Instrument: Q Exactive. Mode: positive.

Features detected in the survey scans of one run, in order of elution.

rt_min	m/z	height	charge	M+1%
9.47	208.093	9.3e4	-	-
9.47	438.104	9.0e4	-	-
9.47	127.039	6.0e4	-	-
9.49	252.071	4.5e5	-	-
9.49	284.028	4.0e5	-	-
9.49	368.098	3.7e5	-	-
9.49	364.055	2.7e5	-	-
9.49	375.052	2.6e5	-	-
9.49	206.066	2.4e5	-	-
9.49	88.112	2.3e5	-	-
9.49	312.091	1.9e5	-	-
9.49	181.083	1.6e5	-	-
9.49	214.995	1.1e5	-	-
9.49	160.060	1.1e5	-	-
9.49	178.071	1.1e5	-	-
9.49	391.098	1.1e5	-	-
9.49	96.044	9.8e4	-	-
9.49	373.055	9.7e4	-	-
9.49	213.160	9.0e4	-	-
9.49	304.113	8.4e4	-	-
9.49	143.045	8.4e4	-	-
9.49	245.076	8.3e4	-	-
9.49	136.112	7.7e4	-	-
9.52	436.088	4.9e5	1	30
9.52	416.067	4.0e5	1	32
9.52	144.066	3.6e5	-	-
9.52	245.059	2.8e5	-	-
9.52	134.045	2.4e5	-	-
9.52	142.032	2.3e5	-	-
9.52	396.094	1.7e5	-	-
9.52	234.077	1.6e5	-	-
9.52	117.066	1.2e5	-	-
9.52	386.074	1.1e5	-	-
9.52	232.093	9.6e4	-	-
9.52	113.071	7.0e4	-	-
9.54	466.099	4.9e5	-	-
9.54	250.092	3.3e5	-	-
9.54	291.064	2.8e5	-	-
9.54	92.046	2.8e5	-	-
9.54	77.021	2.7e5	-	-
